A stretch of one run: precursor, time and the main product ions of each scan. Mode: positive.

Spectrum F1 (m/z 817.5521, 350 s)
817.5420 100
759.5677 58
219.1739 16
184.0729 11
730.5341 11
758.5612 10
744.4605 8
688.3893 5
470.2293 4
757.5349 3

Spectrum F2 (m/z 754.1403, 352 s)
184.0731 100
726.5617 49
725.5639 33
704.5759 31
703.5840 18
727.5659 13
705.6008 13
705.5626 10
723.0476 8
185.0749 7

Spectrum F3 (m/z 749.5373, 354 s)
749.5402 100
542.4913 12
577.5191 10
722.5450 7
666.4999 6
725.5488 5
682.4205 5
726.5391 3
725.5693 3
723.0471 3

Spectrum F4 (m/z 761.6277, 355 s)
703.5778 100
184.0731 23
761.6277 21
685.5705 1

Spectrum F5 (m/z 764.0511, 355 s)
705.5840 100
764.0524 57
725.5615 33
184.0747 26
666.4905 18
726.5588 17
725.5377 11
704.5914 8
185.0737 8
667.4852 7

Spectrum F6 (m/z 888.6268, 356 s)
628.5341 100
830.5723 83
888.6261 32
627.5400 15
184.0719 9
341.2969 6
830.6267 5
342.3080 3
757.5695 2
583.3131 1

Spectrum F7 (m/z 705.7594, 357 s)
184.0732 100
185.0762 55
186.0779 28
687.5704 11
703.3338 6
124.9999 4
86.0971 2

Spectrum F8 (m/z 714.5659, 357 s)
573.4868 100
703.5737 98
666.4833 28
184.0726 26
542.4919 16
704.5834 5
571.6697 2
520.5046 2
685.5623 1
712.2466 1

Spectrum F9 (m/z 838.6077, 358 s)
780.5542 100
838.6073 23
184.0729 11

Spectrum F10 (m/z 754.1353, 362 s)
725.5616 100
703.5854 79
728.5225 66
184.0734 57
729.5289 35
726.5606 22
666.4795 20
502.3244 19
542.4893 16
667.4857 16

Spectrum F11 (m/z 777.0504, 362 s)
184.0721 100
725.5603 20
777.0463 18
762.5468 15
763.0453 12
762.0491 5
666.4846 5
124.9994 5
769.4651 4
751.5826 3

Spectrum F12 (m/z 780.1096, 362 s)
184.0731 100
720.4599 16
596.4719 13
721.4747 6
597.4735 4
778.0591 4

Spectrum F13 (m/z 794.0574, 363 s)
794.0466 100
782.5666 92
184.0724 88
783.5725 65
502.3316 45
604.5353 43
735.4410 33
788.5372 32
745.4766 24
621.4864 19

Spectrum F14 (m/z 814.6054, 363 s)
756.5546 100
814.6030 28
184.0731 11

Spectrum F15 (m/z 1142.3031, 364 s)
1142.3102 100
751.5729 34
725.5551 25
804.5476 18
778.5377 9
726.5601 7
542.5057 3
752.6004 3
802.5356 3
766.5331 3

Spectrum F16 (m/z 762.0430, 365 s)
762.0470 100
703.5723 16
184.0736 10
756.5568 6
725.5668 5
502.3282 4
704.5649 3
703.4608 2
745.5516 2
704.5890 2

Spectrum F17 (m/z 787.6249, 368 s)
729.5923 100
184.0725 43
727.5718 11
185.0747 4
728.4493 4
186.0771 3
728.5101 2
711.5529 2

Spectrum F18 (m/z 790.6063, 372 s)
732.5549 100
790.5989 35
184.0732 13
649.5189 1

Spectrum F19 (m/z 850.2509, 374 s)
850.2539 100
355.0719 30
371.1017 21
815.2151 14
445.1206 14
429.0879 9
281.0537 8
341.0182 6
503.1081 5
732.5594 4

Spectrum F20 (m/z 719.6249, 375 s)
184.0734 100
185.0765 36
186.0782 15
701.5870 6
717.3062 2
125.0004 2

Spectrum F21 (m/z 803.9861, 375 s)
745.4793 100
782.5705 93
783.5728 83
621.4874 82
184.0729 78
784.5789 24
185.0762 8
801.9927 8
599.4949 7
146.9837 4

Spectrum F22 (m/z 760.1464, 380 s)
184.0730 100
185.0757 33
124.9999 8
186.0773 6
757.1529 4
86.0974 3
758.1466 3
497.3441 2
166.0627 1
496.3388 1

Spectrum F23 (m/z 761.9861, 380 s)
184.0731 100
185.0761 44
186.0775 32
759.1526 6
187.0796 5
124.9990 3

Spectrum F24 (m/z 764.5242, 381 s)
623.5047 100
764.5290 95
579.5357 35
184.0718 1
313.2715 1

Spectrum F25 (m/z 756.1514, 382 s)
184.0735 100
185.0762 7

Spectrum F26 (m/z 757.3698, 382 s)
184.0730 100
185.0761 13
186.0798 3

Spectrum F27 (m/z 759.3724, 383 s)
184.0726 100
185.0750 27
757.1549 12
124.9995 9
184.9609 4
86.0973 4
496.3376 3
497.3436 3
576.5072 2
166.0620 2

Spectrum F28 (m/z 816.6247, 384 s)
758.5710 100
816.6200 22
184.0727 12

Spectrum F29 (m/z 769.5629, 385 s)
758.5681 100
580.5382 96
184.0739 21
721.4796 15
579.5333 10
597.4868 10
752.5542 8
759.5702 6
575.5088 3
759.6034 2

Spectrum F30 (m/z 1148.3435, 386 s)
780.5512 100
758.5700 79
1148.3326 45
721.4763 6
759.5719 5
184.0730 4
781.5464 4
597.4861 4
781.5752 3
784.6083 2

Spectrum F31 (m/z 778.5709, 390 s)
778.5631 100
637.5193 24
579.5338 21
184.0721 9
758.5804 1

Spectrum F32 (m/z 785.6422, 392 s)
184.0729 100
185.0750 39
783.0885 25
124.9999 10
184.9610 6
184.8566 5
86.0973 4
497.3430 4
602.5223 3
496.3404 3

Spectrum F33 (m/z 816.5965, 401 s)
816.5940 100
758.5709 35
184.0731 15
756.5370 1
757.5214 1
550.3296 1

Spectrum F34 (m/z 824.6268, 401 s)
766.5746 100
184.0722 25
185.0758 2
765.4733 2

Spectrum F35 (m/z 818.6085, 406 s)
818.6071 100
760.5861 46
184.0726 20

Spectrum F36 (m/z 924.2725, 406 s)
924.2693 100
355.0707 20
371.1006 19
429.0896 17
889.2335 14
445.1208 12
341.0179 8
281.0515 4
503.1078 3
519.1404 2

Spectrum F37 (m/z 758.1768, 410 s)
184.0726 100

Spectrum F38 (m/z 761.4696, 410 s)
184.0724 100
185.0748 36
759.1635 16
124.9998 9
184.9613 4
497.3421 4
86.0973 4
496.3383 3
578.5206 2
166.0624 2

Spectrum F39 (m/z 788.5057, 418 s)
184.0729 100
185.0756 49
186.0775 24
786.0966 12
124.9999 6
86.0973 2

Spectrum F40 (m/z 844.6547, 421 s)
786.6025 100
844.6524 25
184.0724 11

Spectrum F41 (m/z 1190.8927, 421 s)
808.5793 100
786.6026 64
1190.8893 48
809.5866 44
787.6064 30
184.0720 7
749.4990 6
750.5062 3
625.5288 2
749.5325 2

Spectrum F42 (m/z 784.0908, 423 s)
184.0730 100
185.0767 6
782.0746 3

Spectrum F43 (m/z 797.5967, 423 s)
184.0732 100
786.6027 80
185.0758 12
749.5116 12
625.5172 8
787.6071 7
656.5618 5
795.0862 4

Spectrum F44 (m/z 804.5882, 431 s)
804.5928 100
746.6060 36
184.0733 11
796.5819 6
745.4888 5
774.6000 5
621.4845 3
745.5223 3
621.5167 2
635.5416 1

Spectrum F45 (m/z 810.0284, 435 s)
184.0735 100
807.6386 6
750.5286 6
750.5624 5
626.5207 4
785.6595 4
791.6558 3
626.5447 3
185.0751 2
625.5625 2

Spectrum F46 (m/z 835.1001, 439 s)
775.5258 100
651.5311 88
835.1019 25
776.5264 24
184.0726 21
652.5425 20
629.5563 14
146.9806 8
356.0686 8
355.0731 8

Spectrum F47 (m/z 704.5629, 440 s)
704.5642 100
563.5405 48
184.0734 13
185.0772 2
340.2947 1

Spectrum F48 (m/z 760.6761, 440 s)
184.0727 100
185.0756 26
742.6284 9
758.2001 6
124.9998 4
86.0970 2

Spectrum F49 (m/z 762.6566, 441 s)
184.0726 100
760.1715 17
124.9996 8
510.3551 8
184.9611 5
492.3422 5
86.0973 3
579.5353 3
185.0741 3

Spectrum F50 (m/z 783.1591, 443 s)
184.0735 100
723.5524 17
764.6539 12
762.5956 9
768.6188 6
599.5001 6
760.5986 5
642.5776 5
124.9988 3
764.6059 3

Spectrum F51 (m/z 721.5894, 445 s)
580.5375 100
579.5342 10

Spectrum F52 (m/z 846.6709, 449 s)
788.6169 100
846.6615 32
184.0733 10

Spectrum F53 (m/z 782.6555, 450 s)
184.0727 100
764.6371 88
602.5878 38
723.4988 24
641.5793 22
262.2516 12
599.5042 11
584.5819 8
264.2687 5
620.5967 5

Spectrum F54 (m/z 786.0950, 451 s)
184.0725 100
767.6451 4
125.0001 3
783.1474 2
185.0755 2
86.0969 1
784.1002 1

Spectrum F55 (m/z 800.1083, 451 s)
184.0731 100
788.6196 30
789.6180 25
800.1091 12
751.5208 3
781.6544 3
125.0001 3
185.0741 3
627.5304 2
752.5333 2

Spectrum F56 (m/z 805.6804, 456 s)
805.6772 100
184.0717 18
143.1531 3
746.4791 2
622.4880 1
664.5699 1
747.6193 1
795.6387 1
799.6587 1
803.1160 1

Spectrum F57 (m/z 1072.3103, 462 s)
1072.3070 100
355.0712 11
371.1027 10
445.1231 9
1037.2780 8
429.0853 7
503.1150 4
281.0536 3
341.0191 3
1037.3240 2

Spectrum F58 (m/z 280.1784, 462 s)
149.0232 100
150.0267 98
206.0893 17
205.0858 6
121.0281 4
122.0321 4
93.0342 1

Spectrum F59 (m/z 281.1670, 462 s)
151.0278 100
150.0267 83
149.0227 58
281.1649 29
207.0918 15
206.0873 10
121.0276 4
122.0310 3
123.0333 2
205.0799 2

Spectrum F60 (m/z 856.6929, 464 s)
798.6366 100
184.0722 15
796.6400 4
673.5152 4
797.4941 2
797.5217 2
821.6526 2
797.5642 2
761.4863 1

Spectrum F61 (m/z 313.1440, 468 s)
149.0229 100
91.0547 99
205.0844 58
313.1406 52
165.1310 7
263.2400 6
239.0665 4
71.0875 3
121.0303 3
245.2303 3

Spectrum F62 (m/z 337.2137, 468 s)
59.0624 100
337.2116 54
279.0990 10
279.0827 8
109.1029 2

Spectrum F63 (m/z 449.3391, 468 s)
449.3393 100
59.0616 52
419.3123 11
419.3340 7
410.3126 5
419.2951 4

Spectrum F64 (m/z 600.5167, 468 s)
383.3151 100
600.5136 98
439.3716 64
411.3414 43
355.2814 41
565.4912 32
467.4068 24
583.5245 22
565.5117 15
183.1724 12

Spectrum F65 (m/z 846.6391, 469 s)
788.6693 100
846.6494 54
184.0725 14
787.6697 7
787.5660 3
185.0756 1

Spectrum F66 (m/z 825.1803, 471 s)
184.0735 100
813.6873 93
814.7014 63
825.1706 53
776.6069 22
777.5872 16
814.6309 12
814.6633 12
652.6170 11
766.5452 10

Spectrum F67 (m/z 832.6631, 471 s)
832.6591 100
774.6354 36
184.0728 6
803.1196 6
630.6164 6
649.5167 5
773.5085 5
691.5945 3
773.5345 2
691.6252 2

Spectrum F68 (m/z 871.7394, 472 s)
813.6872 100
871.7394 20
184.0733 11
813.6116 1

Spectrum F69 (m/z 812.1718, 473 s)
184.0726 100
809.6514 69
752.5890 48
788.6651 45
787.6667 40
810.6435 29
628.5895 29
793.6786 20
776.6079 16
626.5884 14

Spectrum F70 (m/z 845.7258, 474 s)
787.6706 100
845.7208 28
184.0732 15
787.5887 3

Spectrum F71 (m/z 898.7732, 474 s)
898.7700 100
840.6474 26
184.0719 5
813.6853 3
839.5792 3
827.6951 2
86.0959 2
198.0878 1
827.7344 1
811.6245 1

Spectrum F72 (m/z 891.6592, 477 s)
891.6578 100
809.6525 61
750.5800 13
626.5854 5
262.0521 3
184.0720 1
832.5612 1
613.5698 1
806.6336 1
790.6402 1

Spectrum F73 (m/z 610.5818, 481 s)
354.3394 100
575.5078 92
326.3042 68
326.3177 59
313.2689 44
339.2953 38
610.5858 38
593.5605 27
337.2669 18
59.0645 17

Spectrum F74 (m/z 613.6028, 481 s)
578.5236 100
340.2935 25
314.2776 24
313.2738 23
339.2901 21
596.5336 9
577.5212 2
342.3120 1
311.2599 1

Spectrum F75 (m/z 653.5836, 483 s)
653.5767 100
59.0626 11
355.2881 5
520.4613 3
408.3346 3
618.5708 3
407.3085 2
356.2974 2
635.6021 1
356.2828 1

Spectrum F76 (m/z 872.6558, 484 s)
872.6562 100
813.5789 18
814.6861 14
689.5883 3
184.0752 2
812.6631 1
667.5945 1
813.6925 1

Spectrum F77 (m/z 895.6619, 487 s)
895.6697 100
617.5067 26
835.6674 23
301.1406 6
837.6342 4
837.6842 3
839.6358 2
184.0727 2
813.6468 2
837.5779 1

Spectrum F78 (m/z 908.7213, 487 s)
850.6699 100
908.7214 28
823.6666 12
184.0733 6
826.6841 2
764.5982 2

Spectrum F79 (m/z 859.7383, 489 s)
801.6851 100
859.7344 27
184.0727 13

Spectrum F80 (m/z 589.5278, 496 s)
589.5281 100
59.0629 15
370.3596 10
369.3604 5
559.4041 5
587.6528 3
587.6801 2
215.1745 1
557.4796 1

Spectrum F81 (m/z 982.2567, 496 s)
982.2595 100
371.1025 12
355.0727 10
445.1230 8
429.0904 7
341.0215 4
281.0532 3
503.1123 2
823.6621 1
922.6331 1

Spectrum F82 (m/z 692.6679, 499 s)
692.6649 100
414.2677 93
413.2665 58
301.1397 26
302.1443 23
59.0624 8
616.5951 2
657.5972 1
598.5856 1
675.5599 1

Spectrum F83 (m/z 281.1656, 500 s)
151.0284 100
150.0249 75
149.0218 58
281.1665 26
207.0909 18
206.0894 8
205.0844 4
123.0310 4
121.0273 3
122.0326 3

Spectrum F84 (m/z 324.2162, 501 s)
324.2174 100
279.1594 48
149.0217 40
205.0887 21
289.1670 3
115.0777 3
307.2378 2
307.2749 2
86.0955 1
84.0798 1

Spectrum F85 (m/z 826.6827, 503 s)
826.6753 100
815.7034 25
184.0722 12
778.6096 5
767.6096 4
654.6194 2
768.5997 1
643.6080 1
816.6994 1
766.6097 1

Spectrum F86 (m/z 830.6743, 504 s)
823.6636 100
184.0726 66
668.6531 35
778.6146 33
650.6511 25
787.5551 19
821.7211 18
822.7101 16
772.6017 15
764.5932 13

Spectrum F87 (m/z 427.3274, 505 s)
427.3285 100
418.3227 25
162.9513 15
383.1948 11
185.1191 10
222.0163 9
264.2682 9
139.1111 9
185.1108 8
383.1606 5

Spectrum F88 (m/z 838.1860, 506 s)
778.6085 100
654.6150 68
779.6141 33
838.1845 17
655.6161 14
835.0351 2

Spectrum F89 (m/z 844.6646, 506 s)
786.6020 100
844.6680 76
184.0733 12
788.6001 3
837.6841 2
682.6724 2
785.5276 2
785.5765 1
785.5486 1

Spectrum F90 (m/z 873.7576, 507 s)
815.7029 100
873.7563 21
184.0729 12
786.6043 1

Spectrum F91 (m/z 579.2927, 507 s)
301.1405 100

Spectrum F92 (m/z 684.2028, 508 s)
684.2008 100
429.0917 13
341.0144 9
355.0807 6
429.1115 4
429.0693 3
355.0638 3
341.0328 3
281.0502 3
666.6271 2

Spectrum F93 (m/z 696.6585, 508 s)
696.6610 100
581.5372 38
369.3533 25
605.6030 15
623.6279 15
579.5352 10
581.5620 6
580.5550 6
59.0627 6
679.4058 4

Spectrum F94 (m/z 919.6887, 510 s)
919.6845 100
837.6834 70
778.6075 12
654.6221 4
606.5452 2
641.5908 1
605.5497 1
279.1566 1

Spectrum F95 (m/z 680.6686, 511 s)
680.6626 100
663.4525 38
575.5011 30
407.3152 28
383.3145 20
59.0626 14
607.3911 11
551.3276 7
495.2626 6
604.6044 4

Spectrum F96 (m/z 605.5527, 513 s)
605.5549 100
236.2381 11
237.2405 7
587.6041 5
264.2715 4
265.2712 3
575.5950 3
254.2467 2
279.1127 2
255.2477 2

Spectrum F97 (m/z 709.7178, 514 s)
88.1129 100
604.6038 55
622.6077 47
664.4671 39
59.0632 36
552.3316 36
543.4276 32
608.3979 30
650.5298 19
608.4081 15

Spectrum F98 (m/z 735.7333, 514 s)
735.7327 100
88.1127 18
630.6238 15
184.0713 5
648.6508 3
339.2874 3
282.2844 2
718.5320 2
648.6285 2
612.5886 2

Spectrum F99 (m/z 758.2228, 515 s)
758.2252 100
281.0503 12
503.1062 11
429.0906 7
184.0729 6
341.0196 6
415.0372 5
355.0697 5
221.0833 2
147.0638 1

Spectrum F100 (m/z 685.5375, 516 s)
685.5316 100
683.3646 3
342.0247 2
597.4769 2
355.0693 2
407.3144 1
429.0693 1
430.0668 1

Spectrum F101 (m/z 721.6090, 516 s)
721.5989 100
59.0628 45
580.5366 22
630.6310 14
580.5635 11
630.6037 11
74.0988 7
262.2501 5

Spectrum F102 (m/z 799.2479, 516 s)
799.2548 100
391.2789 12
184.0716 10
59.0645 6
392.2902 5
185.0762 4
780.5530 3
758.5844 3
149.0256 3
782.5475 3

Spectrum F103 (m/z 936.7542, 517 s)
878.6918 100
658.6103 34
851.7093 9
184.0742 5
851.6781 3
792.6333 2
854.6844 2
876.6456 2
876.6855 2
838.6827 2

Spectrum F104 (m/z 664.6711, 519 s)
664.6720 100
646.6414 68
608.3989 31
496.2698 29
552.3412 17
495.2613 14
552.3206 13
278.2820 11
279.2903 11
629.5496 9

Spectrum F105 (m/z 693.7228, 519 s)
414.2718 100
658.5869 91
415.2690 62
413.2682 58
302.1442 48
88.1121 39
303.1461 29
630.6158 27
676.6078 25
606.6290 25

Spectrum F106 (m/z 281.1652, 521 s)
151.0279 100
150.0263 66
149.0227 54
281.1649 26
207.0915 18
206.0861 9
205.0859 4
123.0329 3
121.0266 3
122.0318 3

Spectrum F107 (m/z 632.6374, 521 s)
632.6297 100
614.6185 21
266.2827 11
284.2979 3
268.2932 2
262.2544 1
286.3063 1
264.2543 1
366.3571 1
283.2676 1

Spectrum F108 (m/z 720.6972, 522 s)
720.6969 100
579.5375 24
59.0621 7
184.0713 3
88.1125 2
619.5996 2
619.6287 2
369.3489 2
644.6650 1
660.6141 1

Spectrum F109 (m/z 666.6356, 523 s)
666.6359 100
648.6316 75
630.6202 18
264.2688 17
631.5662 13
369.3468 8
607.5564 4
252.2700 4
618.6073 4
311.3004 4

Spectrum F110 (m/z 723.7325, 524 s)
723.7328 100
88.1123 19
618.6211 14
636.6324 7
663.4578 7
370.3563 2
706.5008 2
607.3934 2
551.3286 2
264.2679 2

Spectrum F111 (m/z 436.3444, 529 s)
436.3427 100
391.2854 60
149.0224 40
167.0322 8
279.1593 7
377.1248 7
113.1307 3
261.1482 3
217.0537 2
88.1110 2

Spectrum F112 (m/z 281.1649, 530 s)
151.0275 100
150.0260 69
149.0221 55
281.1667 20
207.0921 15
206.0896 9
205.0848 4
122.0313 3
123.0313 2
121.0270 2

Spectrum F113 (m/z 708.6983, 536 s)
708.6938 100
575.5030 21
59.0630 20
435.3465 18
411.3478 16
632.6336 8
409.3310 7
603.5364 3
650.6428 2
264.2685 2

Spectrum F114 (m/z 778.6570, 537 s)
778.6616 100
743.6231 35
575.5025 30
761.6395 10
549.4874 9
473.3304 8
221.0504 6
547.4760 5
88.1130 4
672.6278 3

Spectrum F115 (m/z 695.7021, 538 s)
580.5395 100
632.6389 82
650.6416 47
660.6012 18
264.2645 15
88.1140 14
614.6141 9
608.6205 6
633.6260 5
590.6131 4

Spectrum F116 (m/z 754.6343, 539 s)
672.6281 100
754.6281 57
713.3796 7
695.4614 5
712.3905 3
495.4225 2
713.4157 2
571.4760 2
634.6266 1
549.4712 1

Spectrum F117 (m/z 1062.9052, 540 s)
672.6267 100
1062.9065 71
413.2701 10
1045.8428 2
1004.8206 1

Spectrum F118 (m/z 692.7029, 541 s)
692.7014 100
414.2683 59
413.2632 41
301.1396 17
302.1436 12
59.0625 7
657.5769 2
339.2917 1
690.4839 1
634.6525 1

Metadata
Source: Homo sapiens
Study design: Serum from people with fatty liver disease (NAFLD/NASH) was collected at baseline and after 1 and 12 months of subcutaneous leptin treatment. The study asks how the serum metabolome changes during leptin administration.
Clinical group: fatty liver disease (NAFLD)
Treatment: subcutaneous leptin
Material: serum
Time: baseline
Method: positive mode QTOF
Dataset: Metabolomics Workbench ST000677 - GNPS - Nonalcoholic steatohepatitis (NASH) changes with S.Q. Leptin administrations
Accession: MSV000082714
